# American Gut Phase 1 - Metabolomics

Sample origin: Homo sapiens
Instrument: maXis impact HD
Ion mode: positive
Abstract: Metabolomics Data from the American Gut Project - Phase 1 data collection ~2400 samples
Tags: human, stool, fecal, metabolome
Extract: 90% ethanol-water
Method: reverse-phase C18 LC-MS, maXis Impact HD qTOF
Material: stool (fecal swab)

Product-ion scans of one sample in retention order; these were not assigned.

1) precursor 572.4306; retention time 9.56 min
```text
* 141.066: 2
* 177.057: 3
* 204.060: 3
* 205.085: 2
* 218.088: 4
* 260.129: 2
* 268.299: 3
* 291.139: 3
* 292.228: 6
* 293.233: 5
* 526.430: 8
* 527.429: 6
* 556.434: 16
* 556.528: 2
* 557.437: 4
* 570.462: 4
* 570.515: 3
* 572.431: 100
```

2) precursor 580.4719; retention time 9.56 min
```text
* 135.119: 7
* 139.111: 9
* 141.128: 14
* 149.134: 5
* 153.126: 4
* 165.092: 7
* 166.125: 11
* 247.243: 5
* 263.237: 7
* 265.252: 25
* 281.250: 12
* 283.264: 46
* 297.242: 6
* 299.257: 100
* 300.263: 20
* 577.451: 8
* 578.502: 5
* 580.471: 14
```

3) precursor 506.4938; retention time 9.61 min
```text
* 165.092: 50
* 238.251: 16
* 250.255: 100
* 251.255: 13
* 252.263: 16
* 264.270: 50
* 268.262: 20
* 278.275: 11
* 374.227: 12
* 381.334: 12
* 488.477: 25
* 489.491: 17
* 503.287: 42
* 503.374: 12
* 503.460: 18
* 504.280: 22
* 504.404: 16
* 506.487: 66
```

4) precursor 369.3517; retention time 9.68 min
```text
* 95.085: 11
* 109.101: 15
* 111.116: 7
* 119.087: 6
* 121.100: 7
* 123.115: 5
* 135.117: 21
* 147.117: 18
* 149.134: 6
* 161.132: 21
* 165.160: 6
* 175.149: 15
* 179.180: 5
* 189.164: 11
* 201.167: 8
* 245.226: 5
* 287.274: 9
* 369.353: 100
```

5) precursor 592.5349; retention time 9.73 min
```text
* 165.091: 12
* 176.070: 10
* 233.222: 6
* 277.215: 6
* 281.137: 9
* 284.161: 8
* 425.288: 8
* 529.428: 7
* 567.316: 10
* 587.271: 6
* 592.533: 100
```

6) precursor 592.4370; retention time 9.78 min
```text
* 161.087: 2
* 165.092: 15
* 166.096: 2
* 177.079: 4
* 182.200: 2
* 189.076: 3
* 190.090: 3
* 191.101: 2
* 280.130: 3
* 314.143: 3
* 326.139: 5
* 543.416: 2
* 546.440: 3
* 557.461: 3
* 589.499: 3
* 590.419: 3
* 590.477: 35
* 592.438: 100
```

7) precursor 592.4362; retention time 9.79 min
```text
* 100.952: 3
* 151.076: 3
* 165.090: 34
* 166.095: 4
* 177.078: 5
* 190.089: 4
* 203.105: 5
* 204.108: 4
* 285.298: 3
* 308.295: 4
* 310.312: 3
* 326.138: 5
* 327.144: 3
* 546.431: 4
* 589.449: 5
* 589.492: 3
* 590.477: 35
* 592.436: 100
```

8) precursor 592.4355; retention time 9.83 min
```text
* 109.102: 4
* 163.154: 3
* 165.089: 13
* 166.095: 5
* 190.084: 5
* 201.085: 4
* 203.104: 4
* 279.228: 11
* 280.135: 7
* 280.238: 5
* 311.292: 7
* 326.139: 19
* 547.441: 5
* 589.394: 5
* 589.439: 7
* 589.532: 6
* 590.482: 12
* 592.436: 100
```

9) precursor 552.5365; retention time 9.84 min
```text
* 166.091: 8
* 235.083: 7
* 240.268: 20
* 250.251: 9
* 252.265: 26
* 264.269: 14
* 266.275: 8
* 270.277: 55
* 271.278: 8
* 284.295: 7
* 288.295: 9
* 516.507: 8
* 532.509: 10
* 534.528: 84
* 535.530: 38
* 536.517: 10
* 550.455: 12
* 552.538: 100
```

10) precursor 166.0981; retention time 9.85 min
```text
* 81.068: 6
* 84.044: 12
* 124.085: 100
* 125.072: 16
* 125.093: 5
* 134.954: 5
* 148.089: 5
* 166.098: 75
```

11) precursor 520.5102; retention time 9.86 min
```text
* 121.102: 6
* 154.094: 4
* 165.092: 7
* 247.149: 4
* 252.264: 11
* 253.273: 4
* 256.264: 7
* 264.269: 100
* 265.273: 11
* 282.281: 19
* 283.283: 5
* 479.323: 7
* 502.500: 10
* 503.501: 4
* 517.324: 8
* 517.431: 7
* 518.420: 8
* 520.511: 87
```

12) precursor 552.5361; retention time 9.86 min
```text
* 87.045: 8
* 240.270: 11
* 252.268: 26
* 266.290: 10
* 270.281: 42
* 271.283: 22
* 273.182: 17
* 288.289: 10
* 289.295: 9
* 325.208: 13
* 516.512: 11
* 534.522: 100
* 535.526: 38
* 536.532: 12
* 549.438: 9
* 550.466: 14
* 550.627: 11
* 552.538: 99
```

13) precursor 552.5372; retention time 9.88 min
```text
* 240.268: 13
* 252.271: 28
* 253.270: 10
* 262.250: 9
* 264.272: 18
* 265.250: 10
* 270.279: 36
* 272.260: 10
* 284.293: 15
* 288.290: 19
* 325.214: 10
* 534.522: 56
* 535.534: 42
* 538.511: 18
* 549.420: 10
* 549.489: 10
* 550.470: 17
* 552.537: 100
```

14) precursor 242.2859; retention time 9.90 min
```text
* 113.132: 4
* 182.202: 4
* 186.224: 3
* 199.226: 2
* 211.124: 4
* 242.284: 100
```

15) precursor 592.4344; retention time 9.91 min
```text
* 123.117: 4
* 137.132: 4
* 165.091: 15
* 165.156: 4
* 177.076: 5
* 188.083: 4
* 201.092: 4
* 235.081: 4
* 253.123: 3
* 279.233: 10
* 280.236: 9
* 311.307: 3
* 326.141: 8
* 543.422: 4
* 546.435: 4
* 590.421: 5
* 590.483: 6
* 592.439: 100
```

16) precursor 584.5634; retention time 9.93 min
```text
* 82.115: 8
* 165.092: 13
* 264.272: 11
* 265.257: 8
* 280.302: 21
* 282.283: 8
* 298.307: 29
* 299.320: 13
* 520.515: 9
* 542.421: 18
* 548.534: 13
* 549.547: 7
* 566.555: 49
* 567.552: 15
* 581.828: 16
* 582.359: 12
* 582.464: 16
* 584.564: 100
```

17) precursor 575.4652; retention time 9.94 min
```text
* 95.087: 9
* 125.134: 11
* 144.047: 9
* 148.099: 10
* 150.108: 9
* 158.123: 10
* 165.087: 12
* 167.073: 9
* 429.376: 9
* 469.299: 9
* 527.353: 9
* 558.464: 9
* 572.413: 20
* 572.498: 10
* 573.363: 24
* 573.412: 22
* 573.511: 9
* 575.460: 100
```

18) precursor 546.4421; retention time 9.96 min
```text
* 116.071: 5
* 165.092: 14
* 166.092: 2
* 177.079: 1
* 178.088: 1
* 190.090: 3
* 201.089: 2
* 203.109: 1
* 232.133: 5
* 278.138: 7
* 429.368: 1
* 498.430: 3
* 499.437: 2
* 544.436: 100
* 546.441: 8
```

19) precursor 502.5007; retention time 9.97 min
```text
* 133.098: 9
* 153.065: 6
* 165.049: 7
* 165.091: 8
* 179.107: 7
* 236.236: 8
* 264.191: 7
* 264.270: 100
* 265.271: 8
* 288.145: 7
* 331.293: 6
* 350.357: 6
* 457.278: 7
* 458.273: 8
* 499.339: 8
* 500.438: 8
* 500.513: 6
* 502.497: 17
```

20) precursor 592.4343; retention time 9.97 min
```text
* 81.068: 3
* 151.079: 4
* 165.092: 14
* 177.079: 5
* 190.086: 4
* 201.095: 4
* 215.106: 3
* 217.123: 3
* 279.233: 3
* 280.134: 4
* 311.294: 3
* 314.132: 2
* 326.136: 5
* 443.373: 2
* 589.412: 3
* 589.500: 5
* 590.436: 3
* 592.438: 100
```

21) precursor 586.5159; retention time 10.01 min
```text
* 139.146: 3
* 165.093: 3
* 265.243: 5
* 265.269: 3
* 268.318: 5
* 280.302: 6
* 367.219: 4
* 525.312: 4
* 542.430: 4
* 543.423: 4
* 556.433: 4
* 566.549: 14
* 567.559: 8
* 583.410: 5
* 583.485: 11
* 584.457: 6
* 584.557: 20
* 586.520: 100
```

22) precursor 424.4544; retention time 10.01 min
```text
* 121.104: 2
* 133.092: 3
* 187.099: 2
* 200.203: 6
* 201.204: 2
* 223.116: 3
* 228.188: 2
* 256.264: 2
* 284.292: 2
* 306.250: 2
* 353.298: 3
* 380.314: 2
* 403.762: 2
* 422.231: 3
* 422.367: 5
* 422.444: 7
* 424.452: 100
```

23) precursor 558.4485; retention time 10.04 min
```text
* 124.086: 2
* 165.092: 7
* 177.080: 1
* 178.087: 3
* 179.071: 2
* 179.119: 1
* 189.076: 2
* 190.088: 1
* 191.088: 2
* 201.086: 3
* 203.108: 3
* 246.148: 6
* 247.156: 2
* 279.230: 2
* 292.154: 7
* 512.452: 3
* 556.470: 1
* 558.453: 100
```

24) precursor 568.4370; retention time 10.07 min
```text
* 141.067: 3
* 165.092: 2
* 242.118: 14
* 243.122: 4
* 244.138: 2
* 262.252: 7
* 263.254: 5
* 264.266: 11
* 265.271: 7
* 508.415: 23
* 509.419: 9
* 529.520: 3
* 547.528: 31
* 548.533: 9
* 550.424: 10
* 551.430: 5
* 566.461: 3
* 568.436: 100
```

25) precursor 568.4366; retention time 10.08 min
```text
* 188.071: 2
* 242.118: 26
* 243.124: 2
* 244.133: 3
* 262.256: 4
* 264.271: 6
* 265.273: 11
* 283.282: 3
* 508.412: 23
* 509.415: 10
* 510.421: 4
* 547.526: 20
* 548.529: 5
* 549.534: 3
* 550.429: 13
* 551.426: 5
* 566.457: 2
* 568.438: 100
```

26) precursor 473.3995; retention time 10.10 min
```text
* 83.087: 9
* 97.102: 9
* 133.105: 10
* 135.079: 7
* 165.090: 49
* 193.087: 16
* 195.103: 15
* 207.102: 100
* 208.103: 17
* 217.117: 10
* 290.189: 9
* 334.311: 8
* 430.375: 15
* 431.355: 15
* 431.397: 19
* 432.394: 13
* 471.327: 75
* 473.402: 54
```

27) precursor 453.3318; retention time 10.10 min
```text
* 81.070: 4
* 99.083: 3
* 131.046: 2
* 183.079: 4
* 187.036: 79
* 188.043: 6
* 189.044: 3
* 190.068: 3
* 205.175: 4
* 267.140: 2
* 334.806: 3
* 373.427: 5
* 392.389: 5
* 435.361: 4
* 450.387: 5
* 451.205: 6
* 451.394: 4
* 453.332: 100
```

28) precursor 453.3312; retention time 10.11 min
```text
* 98.984: 6
* 187.035: 33
* 188.042: 6
* 205.047: 4
* 210.066: 2
* 242.138: 3
* 267.165: 2
* 282.282: 2
* 317.977: 2
* 409.354: 3
* 412.319: 3
* 413.195: 2
* 435.370: 4
* 450.236: 2
* 451.372: 2
* 451.409: 5
* 451.465: 3
* 453.334: 100
```

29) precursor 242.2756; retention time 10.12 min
```text
* 85.103: 100
* 109.101: 71
```

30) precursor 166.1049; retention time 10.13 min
```text
* 82.057: 6
* 84.057: 8
* 123.074: 6
* 124.085: 100
* 125.083: 25
* 148.087: 8
```
